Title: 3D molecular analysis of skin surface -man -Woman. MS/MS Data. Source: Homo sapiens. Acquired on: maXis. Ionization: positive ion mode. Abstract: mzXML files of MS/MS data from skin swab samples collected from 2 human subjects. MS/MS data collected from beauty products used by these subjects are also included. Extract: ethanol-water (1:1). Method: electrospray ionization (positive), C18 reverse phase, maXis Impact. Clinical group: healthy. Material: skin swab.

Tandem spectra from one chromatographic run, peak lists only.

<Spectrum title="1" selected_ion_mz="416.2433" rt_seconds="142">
<peak_mz>115.036 123.869 132.104 206.094 221.066 221.132 232.107 232.824 269.132 270.089 285.081 309.174 328.222 369.906 383.143 401.244 402.240 416.249</peak_mz>
<relInt>32 46 35 26 30 34 32 49 30 37 27 36 25 26 26 100 30 26</relInt>
</Spectrum>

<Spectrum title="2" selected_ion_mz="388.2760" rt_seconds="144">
<peak_mz>112.052 113.068 134.041 134.166 190.057 195.083 195.130 201.124 234.025 243.154 246.095 259.087 325.143 330.233 335.254 370.277 371.231 372.206</peak_mz>
<relInt>41 42 39 49 40 45 38 45 41 40 37 35 36 34 34 41 100 37</relInt>
</Spectrum>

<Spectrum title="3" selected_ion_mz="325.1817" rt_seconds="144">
<peak_mz>110.039 116.016 133.082 145.961 147.078 159.004 185.058 191.181 201.074 229.010 235.110 248.248 267.099 280.077 284.269 285.283 286.290 323.151</peak_mz>
<relInt>73 61 40 37 38 59 41 39 55 56 59 39 68 59 55 100 56 39</relInt>
</Spectrum>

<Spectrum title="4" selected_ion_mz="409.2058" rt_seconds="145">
<peak_mz>124.040 129.025 204.124 223.857 235.095 247.127 268.039 281.988 301.124 330.932 343.883 345.050 348.273 352.083 353.099 355.080 383.236 407.253</peak_mz>
<relInt>74 90 80 75 97 69 66 71 92 67 82 100 90 71 80 67 74 74</relInt>
</Spectrum>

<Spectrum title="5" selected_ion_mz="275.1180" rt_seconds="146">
<peak_mz>109.954 111.043 121.105 128.066 133.103 135.020 141.090 156.086 167.069 179.100 184.082 188.067 202.088 203.088 203.917 218.980 219.124 241.138</peak_mz>
<relInt>53 51 59 46 57 52 42 55 46 42 100 46 69 43 56 40 54 58</relInt>
</Spectrum>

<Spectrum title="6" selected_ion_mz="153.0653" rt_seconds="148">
<peak_mz>93.034 109.075 110.033 113.026 119.888 123.040 125.058 135.078 137.100 137.154 142.032 146.996 148.989 151.107</peak_mz>
<relInt>100 44 58 66 49 69 88 47 49 22 56 55 51 32</relInt>
</Spectrum>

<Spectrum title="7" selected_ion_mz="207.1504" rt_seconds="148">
<peak_mz>85.878 90.966 128.989 131.004 135.115 136.046 138.108 141.087 145.927 151.144 151.979 167.921 170.016 171.194 174.107 178.124 184.117 205.089</peak_mz>
<relInt>36 55 98 51 100 71 75 78 67 18 76 60 65 13 82 98 87 85</relInt>
</Spectrum>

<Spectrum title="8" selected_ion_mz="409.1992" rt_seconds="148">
<peak_mz>109.033 110.098 135.045 136.039 189.076 218.097 242.230 246.079 250.070 268.082 281.179 293.223 298.006 323.061 344.037 389.149 407.177 407.221</peak_mz>
<relInt>65 64 65 77 100 61 59 59 70 61 79 70 71 92 71 61 64 53</relInt>
</Spectrum>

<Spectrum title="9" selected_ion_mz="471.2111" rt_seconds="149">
<peak_mz>155.074 247.076 268.160 293.915 296.994 365.046 372.194 411.844 436.142 443.701 447.928 456.867 468.193 468.271 469.178 469.201 469.268 469.676</peak_mz>
<relInt>80 70 84 69 67 77 78 66 64 100 70 81 69 83 67 75 70 77</relInt>
</Spectrum>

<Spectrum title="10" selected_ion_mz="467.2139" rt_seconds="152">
<peak_mz>110.073 149.101 178.924 188.945 198.963 221.079 226.135 261.145 265.803 286.020 302.145 350.830 356.124 359.097 382.018 383.241 402.089 434.278</peak_mz>
<relInt>66 82 70 79 84 67 75 67 93 93 64 66 70 89 74 74 100 66</relInt>
</Spectrum>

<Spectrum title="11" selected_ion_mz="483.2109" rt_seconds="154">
<peak_mz>104.038 137.059 143.118 161.058 167.084 174.133 191.035 207.075 253.107 271.118 278.115 281.134 315.119 326.652 327.109 331.083 463.146 481.248</peak_mz>
<relInt>58 69 65 62 74 64 56 63 74 63 56 65 100 72 64 56 57 57</relInt>
</Spectrum>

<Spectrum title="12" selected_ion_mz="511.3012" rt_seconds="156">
<peak_mz>103.058 131.053 193.087 267.144 276.167 281.130 283.152 301.010 319.118 371.209 437.194 447.158 461.195 473.447 474.409 476.653 508.278 509.256</peak_mz>
<relInt>57 50 74 100 48 59 49 62 49 51 57 72 54 60 73 48 71 53</relInt>
</Spectrum>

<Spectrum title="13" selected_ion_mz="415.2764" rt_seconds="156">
<peak_mz>116.074 120.067 129.104 133.087 135.043 188.073 221.148 295.111 297.052 319.100 353.234 371.059 371.209 371.235 400.236 411.703 413.174 413.281</peak_mz>
<relInt>42 36 31 100 37 35 40 33 35 40 46 34 39 40 36 40 44 56</relInt>
</Spectrum>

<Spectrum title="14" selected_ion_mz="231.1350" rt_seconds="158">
<peak_mz>116.074 119.088 134.104 143.950 144.122 149.132 157.082 158.092 167.123 169.148 175.098 178.076 185.140 191.054 195.100 209.139 213.117 229.218</peak_mz>
<relInt>58 59 53 45 44 50 100 46 41 46 42 46 40 45 46 63 79 42</relInt>
</Spectrum>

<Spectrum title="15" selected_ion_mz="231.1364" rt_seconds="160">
<peak_mz>95.087 105.068 107.955 121.090 128.026 128.989 139.109 147.122 151.112 157.090 167.035 172.107 175.043 188.972 192.004 195.097 195.144 213.043</peak_mz>
<relInt>96 87 75 81 96 74 57 92 100 66 68 81 79 58 85 74 72 66</relInt>
</Spectrum>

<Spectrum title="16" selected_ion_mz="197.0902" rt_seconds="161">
<peak_mz>133.085 139.046 151.034 155.034 158.007 166.043 175.069 175.091 181.055 195.122</peak_mz>
<relInt>63 61 54 39 61 100 85 22 57 58</relInt>
</Spectrum>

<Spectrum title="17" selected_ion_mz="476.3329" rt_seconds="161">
<peak_mz>119.053 157.060 178.028 201.096 212.114 219.036 221.140 225.100 253.113 297.183 316.167 355.236 429.122 459.278 459.334 460.287 465.732 469.576</peak_mz>
<relInt>13 13 15 14 13 13 26 13 14 16 13 15 13 100 16 43 19 20</relInt>
</Spectrum>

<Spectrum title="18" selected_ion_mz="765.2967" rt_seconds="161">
<peak_mz>189.087 205.050 235.092 236.078 242.187 256.111 267.144 338.080 437.077 480.166 522.186 573.198 591.176 602.089 642.145 756.005 756.574 761.662</peak_mz>
<relInt>88 82 74 90 87 93 82 82 95 100 75 80 97 87 95 88 75 87</relInt>
</Spectrum>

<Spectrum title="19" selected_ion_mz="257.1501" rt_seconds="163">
<peak_mz>133.087 149.137 159.022 163.118 171.012 182.055 183.171 199.098 209.099 215.191 219.024 219.210 221.158 232.023 237.079 237.153 239.127 255.115</peak_mz>
<relInt>82 100 69 84 61 67 62 66 41 54 46 69 77 67 79 54 59 80</relInt>
</Spectrum>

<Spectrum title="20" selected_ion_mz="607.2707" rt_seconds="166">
<peak_mz>148.011 165.056 226.113 261.116 278.082 341.102 345.164 356.278 365.164 396.141 406.117 415.134 500.996 506.261 554.983 597.249 600.024 605.215</peak_mz>
<relInt>35 29 28 26 25 27 26 31 26 31 26 26 27 26 27 34 28 100</relInt>
</Spectrum>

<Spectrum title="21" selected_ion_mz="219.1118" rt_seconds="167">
<peak_mz>150.958 157.063 159.034 161.106 165.148 167.025 169.073 171.025 171.129 174.073 176.931 181.044 189.087 198.082 201.092 202.099 203.108 217.105</peak_mz>
<relInt>25 38 29 24 13 29 24 45 35 21 35 40 29 42 60 29 37 100</relInt>
</Spectrum>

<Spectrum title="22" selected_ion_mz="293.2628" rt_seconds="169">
<peak_mz>90.884 137.910 142.887 148.011 155.108 160.133 161.140 171.082 193.095 196.927 201.110 235.043 237.217 240.051 257.166 283.106 289.074 291.112</peak_mz>
<relInt>67 86 72 80 64 100 77 86 64 69 72 67 87 75 66 80 72 72</relInt>
</Spectrum>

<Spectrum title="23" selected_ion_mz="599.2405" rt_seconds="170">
<peak_mz>113.017 120.083 132.058 145.063 191.065 233.970 267.138 305.748 306.992 325.165 355.152 388.149 405.184 431.123 436.790 449.467 468.218 517.943</peak_mz>
<relInt>96 69 66 78 78 76 97 66 67 78 73 69 100 70 69 96 69 85</relInt>
</Spectrum>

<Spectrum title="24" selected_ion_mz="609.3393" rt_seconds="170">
<peak_mz>137.063 141.178 154.092 257.175 307.156 325.136 338.373 367.147 367.213 371.094 435.162 495.474 534.153 544.577 593.151 607.226 607.418 607.791</peak_mz>
<relInt>69 78 75 71 75 77 71 74 83 77 72 75 98 94 72 100 69 94</relInt>
</Spectrum>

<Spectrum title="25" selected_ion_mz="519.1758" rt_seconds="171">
<peak_mz>134.023 144.101 181.044 199.061 215.078 220.018 267.164 283.046 283.160 291.114 309.084 331.117 343.138 374.983 439.089 439.231 471.289 517.155</peak_mz>
<relInt>100 83 75 79 98 89 75 75 83 77 85 75 77 77 77 91 89 83</relInt>
</Spectrum>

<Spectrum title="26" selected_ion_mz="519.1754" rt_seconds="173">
<peak_mz>137.133 138.066 144.840 181.058 193.112 229.924 263.129 291.033 307.156 335.258 378.258 426.113 468.089 471.133 480.488 514.741 517.139 517.277</peak_mz>
<relInt>75 94 64 88 80 64 83 64 77 81 73 84 70 100 95 86 100 64</relInt>
</Spectrum>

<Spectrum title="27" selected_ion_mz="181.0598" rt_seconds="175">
<peak_mz>93.081 105.068 119.084 141.958 147.049 153.062 162.948 162.978 163.077</peak_mz>
<relInt>76 93 62 100 69 80 76 91 75</relInt>
</Spectrum>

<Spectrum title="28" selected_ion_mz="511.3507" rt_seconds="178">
<peak_mz>95.050 180.843 181.050 182.059 224.080 249.152 252.980 267.157 269.135 289.114 325.113 342.033 343.099 344.117 450.133 476.175 486.711 509.258</peak_mz>
<relInt>20 19 92 20 19 19 20 100 18 18 20 19 26 28 18 17 18 20</relInt>
</Spectrum>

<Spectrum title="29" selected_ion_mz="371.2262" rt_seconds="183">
<peak_mz>125.062 133.102 135.117 147.076 185.115 191.140 192.148 199.117 201.048 209.151 210.156 214.112 225.097 236.134 285.091 307.159 321.194 369.226</peak_mz>
<relInt>25 42 24 21 20 31 50 20 19 100 27 19 20 24 21 22 25 30</relInt>
</Spectrum>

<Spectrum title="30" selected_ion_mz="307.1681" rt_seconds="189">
<peak_mz>98.980 107.047 120.083 123.040 142.999 167.112 179.087 207.063 214.961 227.066 250.715 259.094 267.086 275.031 284.027 291.090 304.844 305.136</peak_mz>
<relInt>54 40 30 43 38 36 42 36 29 33 26 51 39 26 26 42 37 100</relInt>
</Spectrum>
